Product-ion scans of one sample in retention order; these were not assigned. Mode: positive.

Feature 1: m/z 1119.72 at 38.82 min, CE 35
{537.21, 42}
{771.38, 73}
{957.04, 24}
{970.23, 54}
{989.53, 31}
{1102.01, 100}

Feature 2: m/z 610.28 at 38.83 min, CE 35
{195.16, 17}
{236.21, 9}
{365.28, 8}
{366.28, 10}
{368.17, 8}
{369.27, 8}
{397.17, 51}
{398.27, 100}
{436.18, 8}
{437.11, 13}
{448.18, 53}
{449.26, 100}
{577.65, 14}
{578.38, 30}

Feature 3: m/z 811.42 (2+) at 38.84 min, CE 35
{666.01, 7}
{666.61, 12}
{680.21, 54}
{681.08, 17}
{723.17, 12}
{736.75, 100}
{737.45, 25}
{788.29, 15}
{789.08, 6}
{793.65, 10}
{1164.47, 9}
{1165.46, 21}
{1166.55, 6}
{1222.55, 10}

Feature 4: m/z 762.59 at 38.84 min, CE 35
{451.02, 29}
{496.26, 42}
{497.32, 34}
{498.32, 49}
{505.18, 33}
{506.23, 69}
{524.50, 29}
{621.33, 62}
{626.43, 31}
{703.01, 33}
{706.59, 56}
{719.39, 100}
{720.54, 36}
{744.59, 32}

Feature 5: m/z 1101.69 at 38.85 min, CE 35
{339.44, 6}
{485.20, 16}
{486.23, 17}
{537.24, 7}
{607.43, 8}
{647.47, 17}
{648.43, 26}
{665.22, 66}
{666.32, 100}
{874.70, 7}
{892.56, 6}
{971.30, 11}
{1044.41, 30}
{1084.50, 62}

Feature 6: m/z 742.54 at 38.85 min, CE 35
{601.40, 100}

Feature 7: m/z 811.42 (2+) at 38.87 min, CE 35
{665.84, 7}
{666.49, 13}
{679.92, 29}
{680.62, 40}
{722.70, 16}
{736.29, 36}
{736.99, 100}
{788.19, 20}
{793.57, 11}
{1065.54, 8}
{1066.52, 7}
{1164.49, 14}
{1165.51, 14}
{1222.51, 9}

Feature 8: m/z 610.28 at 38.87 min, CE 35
{195.17, 18}
{236.26, 8}
{365.21, 9}
{366.30, 12}
{368.06, 13}
{369.24, 11}
{397.22, 77}
{398.20, 100}
{436.08, 14}
{437.17, 11}
{448.15, 84}
{449.19, 91}
{577.20, 12}
{578.21, 34}

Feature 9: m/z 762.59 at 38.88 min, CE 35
{479.41, 70}
{497.16, 65}
{498.59, 44}
{505.34, 55}
{506.45, 62}
{600.56, 77}
{621.47, 100}
{626.83, 50}
{632.25, 56}
{663.99, 26}
{687.97, 43}
{703.47, 26}
{719.47, 29}
{733.96, 29}

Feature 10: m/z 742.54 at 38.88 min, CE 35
{601.45, 100}

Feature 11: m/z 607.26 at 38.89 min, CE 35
{363.24, 7}
{395.21, 100}
{396.30, 8}

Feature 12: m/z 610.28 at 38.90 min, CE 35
{195.18, 15}
{236.14, 6}
{365.15, 7}
{366.15, 15}
{368.09, 8}
{369.16, 8}
{397.25, 58}
{398.24, 96}
{436.16, 10}
{437.12, 10}
{448.17, 58}
{449.19, 100}
{578.33, 41}
{592.15, 5}

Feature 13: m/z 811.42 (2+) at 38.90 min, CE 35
{666.22, 11}
{680.22, 52}
{680.99, 15}
{722.96, 20}
{728.02, 5}
{736.76, 100}
{737.45, 29}
{788.48, 27}
{793.53, 10}
{1065.39, 4}
{1066.47, 5}
{1164.49, 6}
{1165.57, 20}
{1222.56, 11}

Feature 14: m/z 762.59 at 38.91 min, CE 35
{306.25, 22}
{323.45, 13}
{351.27, 14}
{420.33, 31}
{478.12, 23}
{479.35, 22}
{497.26, 97}
{498.08, 40}
{505.39, 100}
{506.73, 35}
{577.25, 18}
{634.20, 28}
{675.03, 20}
{710.35, 61}

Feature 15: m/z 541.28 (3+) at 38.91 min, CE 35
{491.35, 12}
{509.66, 10}
{525.72, 5}
{680.08, 4}
{736.56, 100}

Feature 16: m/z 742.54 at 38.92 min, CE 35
{601.46, 100}

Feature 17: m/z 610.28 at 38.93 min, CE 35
{195.12, 18}
{236.17, 10}
{365.21, 10}
{366.28, 11}
{368.27, 7}
{369.22, 10}
{397.23, 70}
{398.22, 100}
{436.27, 10}
{437.25, 9}
{448.18, 64}
{449.20, 95}
{577.42, 11}
{578.41, 32}

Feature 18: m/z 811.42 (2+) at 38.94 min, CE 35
{666.37, 19}
{680.33, 73}
{722.77, 9}
{736.78, 100}
{737.46, 31}
{788.39, 16}
{793.34, 8}
{793.96, 14}
{995.52, 6}
{1065.49, 6}
{1066.45, 11}
{1164.59, 9}
{1165.51, 19}
{1222.42, 8}

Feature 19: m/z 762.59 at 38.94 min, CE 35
{471.20, 50}
{480.19, 38}
{504.41, 32}
{505.60, 54}
{578.37, 48}
{600.38, 46}
{639.98, 75}
{716.36, 52}
{719.46, 54}
{738.60, 60}
{740.44, 100}
{742.20, 75}
{743.53, 33}
{744.45, 30}

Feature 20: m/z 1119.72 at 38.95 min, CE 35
{645.13, 100}
{654.34, 100}
{683.37, 69}

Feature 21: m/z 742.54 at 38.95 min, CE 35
{601.39, 100}

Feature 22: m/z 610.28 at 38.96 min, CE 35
{195.09, 17}
{236.19, 8}
{365.24, 11}
{366.24, 14}
{368.23, 8}
{369.18, 8}
{397.20, 62}
{398.27, 100}
{436.15, 8}
{437.13, 12}
{448.15, 73}
{449.23, 98}
{577.25, 9}
{578.25, 34}

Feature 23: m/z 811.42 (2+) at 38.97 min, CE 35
{666.23, 19}
{666.92, 7}
{680.36, 63}
{723.08, 13}
{736.71, 100}
{737.49, 33}
{788.48, 26}
{793.55, 9}
{1065.42, 5}
{1066.43, 8}
{1164.48, 7}
{1165.53, 23}
{1166.53, 5}
{1222.53, 10}

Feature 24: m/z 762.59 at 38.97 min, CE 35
{430.50, 48}
{497.25, 53}
{505.37, 100}
{506.45, 42}
{510.36, 31}
{523.54, 31}
{528.58, 28}
{547.99, 65}
{621.37, 53}
{642.24, 28}
{708.86, 41}
{719.64, 50}
{722.72, 49}
{739.45, 27}

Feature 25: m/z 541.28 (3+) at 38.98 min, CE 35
{491.28, 12}
{497.87, 6}
{509.64, 8}
{525.62, 6}
{680.03, 4}
{736.49, 100}

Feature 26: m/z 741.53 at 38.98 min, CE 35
{599.59, 18}
{600.52, 100}

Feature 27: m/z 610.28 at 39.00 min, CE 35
{195.22, 16}
{236.26, 10}
{365.22, 8}
{366.22, 12}
{368.15, 7}
{369.16, 8}
{397.21, 54}
{398.20, 92}
{436.19, 10}
{437.18, 12}
{448.18, 55}
{449.17, 100}
{577.19, 6}
{578.21, 30}

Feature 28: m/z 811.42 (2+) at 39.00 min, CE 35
{666.13, 11}
{680.35, 68}
{681.41, 6}
{722.69, 13}
{736.80, 100}
{737.56, 25}
{788.45, 23}
{793.24, 7}
{1066.63, 9}
{1164.50, 7}
{1165.56, 23}
{1166.61, 5}
{1222.54, 7}
{1223.50, 5}

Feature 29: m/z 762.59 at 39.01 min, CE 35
{446.21, 28}
{449.67, 32}
{478.52, 23}
{482.74, 55}
{496.48, 43}
{497.39, 21}
{501.54, 25}
{505.61, 23}
{506.26, 27}
{553.31, 56}
{555.96, 44}
{621.22, 28}
{719.15, 100}
{744.97, 24}

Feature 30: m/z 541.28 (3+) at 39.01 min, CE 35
{491.28, 13}
{497.85, 4}
{509.65, 6}
{525.65, 5}
{680.03, 6}
{736.52, 100}

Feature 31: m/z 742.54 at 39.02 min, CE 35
{601.40, 100}

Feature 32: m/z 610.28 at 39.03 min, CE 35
{195.10, 13}
{196.08, 7}
{236.21, 7}
{365.12, 7}
{366.24, 12}
{368.22, 9}
{369.22, 8}
{397.22, 48}
{398.28, 89}
{436.14, 6}
{437.18, 13}
{448.21, 50}
{449.21, 100}
{578.33, 28}

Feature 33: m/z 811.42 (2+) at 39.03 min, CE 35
{666.16, 11}
{679.82, 9}
{680.45, 44}
{681.46, 4}
{723.03, 14}
{736.91, 100}
{788.46, 17}
{793.61, 8}
{1065.77, 5}
{1066.52, 4}
{1164.40, 5}
{1165.46, 15}
{1166.55, 6}
{1222.54, 8}

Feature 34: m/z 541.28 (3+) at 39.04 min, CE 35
{491.33, 13}
{497.70, 4}
{509.66, 8}
{525.49, 8}
{582.79, 3}
{680.01, 6}
{736.52, 100}

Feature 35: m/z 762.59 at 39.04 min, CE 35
{375.83, 27}
{440.27, 19}
{479.63, 24}
{497.29, 33}
{504.49, 18}
{505.41, 29}
{506.34, 27}
{603.89, 42}
{621.51, 19}
{625.54, 22}
{716.41, 27}
{719.33, 100}
{722.56, 22}
{744.29, 17}

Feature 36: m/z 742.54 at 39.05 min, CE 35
{601.45, 100}

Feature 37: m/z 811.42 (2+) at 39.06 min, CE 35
{666.25, 11}
{666.90, 5}
{680.37, 56}
{723.07, 12}
{736.76, 100}
{737.44, 29}
{788.48, 20}
{793.56, 9}
{1066.48, 10}
{1164.58, 9}
{1165.51, 18}
{1166.53, 5}
{1221.54, 4}
{1222.57, 7}

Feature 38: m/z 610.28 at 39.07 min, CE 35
{195.14, 16}
{196.19, 6}
{236.16, 9}
{365.16, 7}
{366.30, 14}
{368.31, 7}
{369.25, 11}
{397.23, 54}
{398.23, 100}
{436.17, 8}
{437.22, 13}
{448.27, 59}
{449.20, 99}
{578.16, 43}

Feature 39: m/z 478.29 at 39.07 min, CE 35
{337.23, 100}
{460.12, 4}

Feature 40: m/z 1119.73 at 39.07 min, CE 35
{539.12, 44}
{548.07, 100}
{957.02, 34}
{997.62, 79}

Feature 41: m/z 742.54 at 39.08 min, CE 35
{600.89, 14}
{601.56, 100}

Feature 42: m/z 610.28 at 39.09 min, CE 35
{195.20, 11}
{196.23, 7}
{236.28, 8}
{365.19, 8}
{366.17, 8}
{368.20, 9}
{369.27, 13}
{397.21, 56}
{398.22, 100}
{436.24, 12}
{437.28, 12}
{448.21, 53}
{449.20, 99}
{578.22, 43}

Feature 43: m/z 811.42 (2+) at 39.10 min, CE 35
{666.11, 8}
{666.91, 5}
{679.88, 13}
{680.52, 40}
{722.74, 11}
{736.89, 100}
{788.45, 17}
{793.70, 6}
{1065.53, 4}
{1066.53, 6}
{1164.49, 7}
{1165.50, 17}
{1166.57, 6}
{1222.54, 6}

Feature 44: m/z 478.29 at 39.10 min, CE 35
{337.28, 100}
{460.23, 4}

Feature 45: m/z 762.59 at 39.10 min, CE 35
{409.32, 20}
{477.92, 14}
{497.42, 32}
{505.55, 30}
{577.93, 11}
{600.26, 13}
{639.03, 18}
{696.78, 36}
{701.05, 13}
{703.51, 12}
{717.48, 10}
{719.29, 100}
{729.95, 34}
{744.16, 30}

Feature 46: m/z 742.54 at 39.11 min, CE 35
{601.42, 100}

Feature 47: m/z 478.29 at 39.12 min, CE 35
{337.27, 100}
{460.12, 3}

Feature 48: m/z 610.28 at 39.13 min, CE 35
{195.14, 14}
{196.22, 5}
{236.21, 6}
{365.30, 7}
{366.35, 11}
{368.20, 6}
{369.25, 11}
{397.24, 46}
{398.23, 100}
{436.19, 8}
{437.13, 11}
{448.22, 48}
{449.21, 89}
{578.27, 35}

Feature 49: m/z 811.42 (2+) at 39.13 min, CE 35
{666.15, 12}
{680.25, 51}
{680.95, 11}
{722.76, 12}
{723.37, 5}
{736.75, 100}
{737.47, 27}
{788.45, 19}
{793.60, 12}
{1066.43, 8}
{1164.46, 9}
{1165.49, 18}
{1221.73, 5}
{1222.58, 9}

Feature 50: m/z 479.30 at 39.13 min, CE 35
{337.39, 16}
{338.26, 100}
{461.24, 4}

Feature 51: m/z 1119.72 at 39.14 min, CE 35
{862.06, 64}
{874.30, 61}
{1062.01, 56}
{1081.65, 100}
{1104.86, 12}

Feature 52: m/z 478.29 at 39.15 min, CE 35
{337.25, 100}
{460.16, 4}

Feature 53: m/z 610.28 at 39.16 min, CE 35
{195.08, 16}
{196.14, 6}
{365.23, 6}
{366.25, 12}
{368.25, 6}
{369.14, 7}
{397.25, 51}
{398.25, 98}
{436.30, 6}
{437.25, 9}
{448.22, 56}
{449.21, 100}
{577.78, 12}
{578.44, 25}

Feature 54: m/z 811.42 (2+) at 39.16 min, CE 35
{666.17, 12}
{667.05, 5}
{680.24, 48}
{681.03, 12}
{722.98, 19}
{736.34, 14}
{736.97, 100}
{788.48, 19}
{793.23, 6}
{794.02, 5}
{1066.46, 6}
{1164.50, 8}
{1165.53, 18}
{1222.53, 7}

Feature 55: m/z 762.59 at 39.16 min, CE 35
{478.55, 48}
{479.47, 52}
{497.37, 47}
{498.38, 37}
{500.65, 60}
{503.96, 100}
{506.19, 57}
{577.70, 53}
{621.30, 40}
{694.52, 40}
{719.29, 71}
{721.23, 46}
{726.28, 58}
{744.69, 55}

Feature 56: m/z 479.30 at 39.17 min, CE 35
{337.46, 18}
{338.32, 100}
{461.16, 5}

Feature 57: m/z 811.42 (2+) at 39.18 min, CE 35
{666.18, 11}
{680.25, 42}
{680.93, 11}
{722.95, 14}
{728.06, 6}
{736.86, 100}
{737.99, 4}
{788.49, 20}
{793.34, 6}
{1066.39, 7}
{1164.51, 7}
{1165.51, 14}
{1166.65, 5}
{1222.53, 6}

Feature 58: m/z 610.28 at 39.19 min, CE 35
{195.11, 16}
{196.18, 7}
{236.25, 7}
{366.23, 11}
{368.24, 9}
{369.29, 9}
{397.23, 66}
{398.30, 91}
{436.24, 7}
{437.11, 12}
{448.23, 71}
{449.24, 100}
{577.33, 8}
{578.36, 30}

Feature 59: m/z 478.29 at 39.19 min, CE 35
{337.27, 100}
{460.20, 3}

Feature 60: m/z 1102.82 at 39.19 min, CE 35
{485.33, 13}
{486.31, 25}
{487.35, 8}
{504.25, 8}
{607.59, 17}
{647.25, 28}
{648.38, 31}
{665.18, 62}
{666.28, 100}
{892.28, 20}
{893.55, 10}
{971.45, 9}
{1044.60, 21}
{1084.58, 66}

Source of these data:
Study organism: Spinacia oleracea
Acquired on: LTQ-FT (Thermo Fisher Scientific)
Run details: cultivar: Nihon; tissue: leaf; organism: Spinacia oleracea
Project: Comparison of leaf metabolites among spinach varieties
